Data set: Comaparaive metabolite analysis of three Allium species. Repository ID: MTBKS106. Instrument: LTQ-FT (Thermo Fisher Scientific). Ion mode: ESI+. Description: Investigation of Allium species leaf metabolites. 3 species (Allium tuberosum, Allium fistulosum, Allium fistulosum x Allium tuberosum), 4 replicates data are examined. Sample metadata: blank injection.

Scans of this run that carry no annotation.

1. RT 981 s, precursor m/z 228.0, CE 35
mz	Height
218.5	0.049
211.1	0.040
210.2	0.154
209.1	0.058
205.0	0.092
200.2	0.049
191.3	0.035
187.0	1.000
182.1	0.034
166.2	0.037
156.5	0.029
116.1	0.038
102.1	0.028
88.2	0.040

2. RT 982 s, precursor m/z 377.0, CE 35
mz	Height
361.0	0.026
335.9	0.014
309.0	1.000
308.0	0.347

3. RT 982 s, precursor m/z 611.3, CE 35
mz	Height
579.3	0.087
578.2	0.317
450.2	0.150
449.2	0.983
448.1	0.399
437.2	0.121
436.2	0.068
399.3	0.155
398.3	1.000
397.2	0.424
369.3	0.090
366.3	0.130
196.1	0.069
195.1	0.171

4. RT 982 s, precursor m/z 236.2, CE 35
mz	Height
221.1	0.041
166.1	1.000
151.1	0.081
87.1	0.278
86.1	0.511

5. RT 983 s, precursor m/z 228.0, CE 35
mz	Height
211.1	0.021
210.0	0.042
209.1	0.018
207.1	0.022
205.0	0.032
190.2	0.023
186.9	1.000
184.1	0.012
88.2	0.019

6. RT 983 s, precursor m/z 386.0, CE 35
mz	Height
372.7	0.047
371.7	0.012
370.9	1.000
370.1	0.158
367.8	0.474
367.1	0.066
356.8	0.024
355.8	0.025
354.9	0.431
353.0	0.687
352.1	0.046
350.0	0.673
339.0	0.127
338.1	0.117

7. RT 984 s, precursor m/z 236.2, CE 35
mz	Height
221.1	0.031
208.0	0.010
166.1	1.000
151.1	0.095
87.1	0.301
86.1	0.614

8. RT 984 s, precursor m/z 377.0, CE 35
mz	Height
309.0	1.000
308.0	0.324

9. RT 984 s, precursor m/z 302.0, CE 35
mz	Height
278.8	0.238
260.8	1.000
246.0	0.028

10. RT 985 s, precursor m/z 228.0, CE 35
mz	Height
218.6	0.019
212.1	0.027
211.0	0.044
210.2	0.108
209.2	0.043
204.8	0.034
200.2	0.047
187.0	1.000
184.0	0.039
182.0	0.020
166.2	0.019
165.1	0.023
102.2	0.047
88.1	0.027

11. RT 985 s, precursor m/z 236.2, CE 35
mz	Height
221.2	0.037
208.0	0.011
166.1	1.000
151.1	0.094
87.2	0.268
86.1	0.513

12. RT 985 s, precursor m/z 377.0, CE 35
mz	Height
361.1	0.012
335.9	0.011
309.0	1.000
308.0	0.291

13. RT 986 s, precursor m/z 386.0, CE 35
mz	Height
372.7	0.039
372.0	0.031
371.0	1.000
370.3	0.363
367.7	0.665
356.9	0.019
355.8	0.040
355.0	0.529
353.1	0.872
351.9	0.041
350.0	0.799
339.0	0.157
338.0	0.123

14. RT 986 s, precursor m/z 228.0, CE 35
mz	Height
218.5	0.031
211.2	0.035
210.2	0.074
209.2	0.067
204.7	0.047
200.2	0.045
186.9	1.000
184.1	0.033
165.2	0.024
147.3	0.018
135.2	0.019
116.0	0.025
102.3	0.028
88.3	0.021

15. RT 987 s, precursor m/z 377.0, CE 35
mz	Height
361.0	0.018
335.9	0.012
309.0	1.000
308.0	0.346

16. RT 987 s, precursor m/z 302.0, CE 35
mz	Height
278.8	0.269
278.1	0.018
260.8	1.000
246.1	0.017

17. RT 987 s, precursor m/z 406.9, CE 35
mz	Height
391.8	0.011
388.0	0.011
383.5	0.233
382.6	0.016
365.9	1.000

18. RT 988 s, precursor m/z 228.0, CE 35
mz	Height
211.1	0.030
210.1	0.219
208.9	0.052
208.1	0.031
205.0	0.057
186.9	1.000
184.0	0.051
175.2	0.042
167.3	0.028
165.1	0.078
133.2	0.039
102.2	0.070
88.2	0.069
86.3	0.041

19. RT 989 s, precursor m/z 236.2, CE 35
mz	Height
221.1	0.036
166.1	1.000
151.1	0.083
87.2	0.283
86.1	0.488

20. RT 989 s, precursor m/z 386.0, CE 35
mz	Height
372.9	0.031
372.1	0.027
371.0	1.000
370.4	0.331
367.9	0.535
367.2	0.152
356.9	0.025
355.9	0.024
354.9	0.503
353.1	0.829
352.1	0.058
349.9	0.833
338.9	0.176
338.0	0.119

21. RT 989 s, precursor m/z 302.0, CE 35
mz	Height
278.8	0.204
278.1	0.032
260.8	1.000
246.0	0.018

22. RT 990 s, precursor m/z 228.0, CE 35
mz	Height
211.1	0.059
210.2	0.146
209.2	0.130
205.0	0.074
200.2	0.054
191.4	0.037
186.9	1.000
184.0	0.107
166.3	0.077
165.1	0.099
134.0	0.035
130.1	0.039
102.2	0.064
88.0	0.066

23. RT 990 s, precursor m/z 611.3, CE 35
mz	Height
579.3	0.119
578.2	0.311
450.3	0.215
449.2	1.000
448.2	0.413
437.2	0.108
436.2	0.088
399.3	0.209
398.2	0.927
397.2	0.411
369.2	0.089
368.1	0.072
366.2	0.135
195.1	0.122

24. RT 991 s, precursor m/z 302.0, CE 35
mz	Height
278.7	0.246
260.8	1.000
246.0	0.025

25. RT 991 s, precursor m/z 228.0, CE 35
mz	Height
219.7	0.035
210.0	0.091
209.1	0.116
207.2	0.078
205.1	0.058
199.3	0.038
190.9	0.037
187.0	1.000
184.0	0.032
182.3	0.028
133.3	0.032
121.1	0.027
102.2	0.048
88.3	0.032

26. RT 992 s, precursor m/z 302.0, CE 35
mz	Height
278.7	0.263
264.0	0.010
260.8	1.000
245.9	0.028

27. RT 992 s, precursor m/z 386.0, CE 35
mz	Height
385.7	0.037
372.8	0.023
372.1	0.036
370.9	1.000
370.3	0.239
367.8	0.639
356.8	0.020
355.8	0.030
354.9	0.509
353.0	0.738
351.8	0.038
350.0	0.741
338.9	0.136
338.0	0.122

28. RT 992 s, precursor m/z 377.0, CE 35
mz	Height
361.0	0.012
309.0	1.000
308.0	0.273

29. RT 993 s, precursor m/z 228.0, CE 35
mz	Height
212.0	0.032
211.0	0.073
210.2	0.097
209.3	0.061
207.4	0.027
204.9	0.082
200.2	0.031
193.3	0.022
187.0	1.000
165.2	0.024
130.3	0.023
102.1	0.025
88.2	0.045
71.1	0.024

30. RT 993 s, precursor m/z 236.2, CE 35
mz	Height
221.2	0.036
166.1	1.000
151.0	0.082
87.2	0.292
86.1	0.501
